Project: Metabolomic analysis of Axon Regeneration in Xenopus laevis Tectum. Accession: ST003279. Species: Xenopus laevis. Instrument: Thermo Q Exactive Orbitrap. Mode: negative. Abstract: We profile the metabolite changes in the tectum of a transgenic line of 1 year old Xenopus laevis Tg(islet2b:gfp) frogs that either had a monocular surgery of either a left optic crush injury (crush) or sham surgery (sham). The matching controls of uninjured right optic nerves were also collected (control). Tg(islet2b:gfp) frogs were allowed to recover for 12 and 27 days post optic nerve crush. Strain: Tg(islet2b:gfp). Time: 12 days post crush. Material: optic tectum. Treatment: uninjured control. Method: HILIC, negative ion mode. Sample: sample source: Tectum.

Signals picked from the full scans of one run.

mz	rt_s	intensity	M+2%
189.8576	244	6.5e4	-
170.8702	244	4.2e4	-
172.8672	244	3.3e4	-
180.8990	244	3.2e4	-
189.9310	244	3.0e4	-
125.8992	244	2.7e4	-
146.9377	244	1.8e4	-
197.8128	244	1.6e4	-
139.0010	244	1.6e4	-
182.8961	244	1.4e4	-
307.9609	244	1.2e4	-
241.7579	244	1.1e4	-
191.8546	244	9.3e3	-
204.9437	244	9.2e3	-
126.8800	244	8.6e3	-
213.8025	244	7.0e3	-
129.0547	244	7.0e3	-
325.1846	244	6.9e3	-
185.8652	244	6.5e3	-
172.0981	244	4.1e3	-
215.7995	244	3.7e3	-
239.7603	245	7.4e3	-
243.7554	245	6.5e3	-
208.9342	246	7.4e3	-
182.9880	246	7.3e3	-
172.1101	246	6.1e3	-
172.1471	246	5.5e3	-
195.8055	247	3.6e4	-
530.3025	247	7.7e3	-
309.9586	247	4.6e3	-
166.8325	248	6.9e4	-
195.8059	248	6.2e4	-
236.0959	248	6.2e4	27
259.8165	248	5.5e4	-
190.9280	248	5.0e4	-
105.0182	248	5.0e4	-
199.7993	248	4.7e4	-
177.8442	248	3.5e4	-
197.8008	248	3.3e4	-
144.9909	248	2.9e4	-
180.9725	248	2.6e4	-
179.9022	248	2.2e4	-
300.0970	248	1.9e4	-
199.7981	248	1.7e4	-
206.0125	248	1.7e4	-
92.9268	248	1.7e4	-
208.0590	248	1.6e4	-
248.9606	248	1.5e4	-
102.9557	248	1.3e4	-
171.8703	248	1.3e4	-
423.2075	248	1.3e4	36
135.0749	248	1.3e4	-
91.0048	248	1.3e4	-
128.9319	248	1.2e4	-
105.9593	248	1.1e4	-
528.2868	248	1.0e4	-
297.8694	248	1.0e4	-
251.1151	248	1.0e4	-
94.9239	248	1.0e4	-
197.7338	248	9.9e3	-
195.7375	248	9.8e3	-
171.0073	248	9.8e3	-
220.1001	248	9.7e3	-
195.8267	248	9.6e3	-
303.0506	248	9.6e3	-
293.1764	248	9.4e3	-
131.0353	248	8.5e3	-
129.9934	248	8.3e3	-
91.0075	248	8.2e3	-
174.8642	248	8.0e3	-
299.8666	248	7.9e3	-
108.9008	248	7.5e3	-
311.1690	248	6.8e3	-
409.1918	248	6.7e3	-
197.8827	248	6.6e3	-
187.0023	248	6.4e3	-
121.0033	248	6.2e3	-
131.9902	248	6.1e3	-
117.0196	248	5.8e3	-
789.4796	248	5.8e3	-
75.0075	248	5.7e3	-
261.8132	248	5.6e3	-
602.3033	248	5.4e3	-
557.3214	248	5.4e3	-
158.0715	248	5.1e3	-
332.1233	248	5.0e3	-
594.3226	248	4.9e3	-
308.1715	248	4.8e3	-
138.0187	248	4.7e3	-
184.0190	248	4.7e3	-
558.3152	248	4.3e3	-
145.0498	248	4.0e3	-
118.9297	248	4.0e3	-
140.9852	248	3.7e3	-
225.8972	248	3.7e3	-
91.0109	248	3.5e3	-
199.8101	250	2.1e4	-
203.8441	250	2.1e4	-
163.8463	250	1.4e4	-
195.8175	250	1.4e4	-
